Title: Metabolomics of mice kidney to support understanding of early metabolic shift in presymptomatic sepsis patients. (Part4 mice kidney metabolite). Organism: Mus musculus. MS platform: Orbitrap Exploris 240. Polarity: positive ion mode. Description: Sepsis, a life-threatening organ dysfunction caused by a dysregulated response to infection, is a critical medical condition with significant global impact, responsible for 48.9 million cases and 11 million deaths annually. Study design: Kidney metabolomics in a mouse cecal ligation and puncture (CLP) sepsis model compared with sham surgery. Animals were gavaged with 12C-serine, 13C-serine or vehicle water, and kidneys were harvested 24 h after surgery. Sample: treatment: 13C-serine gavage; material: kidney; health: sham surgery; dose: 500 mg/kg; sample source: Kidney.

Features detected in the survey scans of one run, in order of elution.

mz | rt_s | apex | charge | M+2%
69.045 | 145 | 3.9e5 | - | -
119.959 | 146 | 1.3e5 | - | -
250.128 | 147 | 1.8e5 | 1 | -
80.049 | 148 | 3.6e5 | - | -
145.049 | 148 | 3.6e5 | 1 | -
85.028 | 148 | 3.4e5 | - | -
205.121 | 148 | 1.4e5 | - | -
114.066 | 149 | 1.2e5 | - | -
161.092 | 150 | 5.0e5 | 1 | -
69.045 | 150 | 4.3e5 | - | -
260.197 | 150 | 2.6e5 | 1 | -
113.034 | 150 | 4.7e5 | 1 | -
212.959 | 150 | 1.3e5 | - | -
312.884 | 150 | 1.2e5 | - | -
330.895 | 150 | 1.1e5 | 1 | -
276.167 | 154 | 1.1e5 | - | -
191.103 | 156 | 7.7e5 | 1 | -
120.065 | 156 | 3.6e5 | - | -
173.092 | 156 | 2.5e5 | 1 | -
200.103 | 157 | 1.9e5 | 1 | -
201.087 | 157 | 1.8e5 | 1 | -
218.114 | 158 | 2.4e5 | 1 | -
229.975 | 158 | 1.3e5 | - | -
304.150 | 159 | 1.2e5 | - | -
245.077 | 159 | 1.1e5 | - | -
86.096 | 161 | 2.2e5 | 1 | -
306.159 | 161 | 1.7e5 | 1 | -
172.097 | 161 | 1.0e5 | - | -
148.043 | 162 | 1.0e5 | 1 | -
218.139 | 163 | 8.1e5 | 1 | -
229.155 | 165 | 1.2e5 | 1 | -
135.969 | 167 | 3.9e5 | 1 | -
89.964 | 167 | 7.3e5 | - | -
269.161 | 167 | 3.0e5 | 1 | -
309.138 | 170 | 8.1e5 | 1 | 4
188.074 | 170 | 4.6e5 | 1 | 4
115.039 | 171 | 5.4e5 | 1 | -
85.028 | 172 | 4.2e5 | 1 | -
73.028 | 172 | 2.6e5 | - | -
182.102 | 172 | 2.4e5 | 1 | -
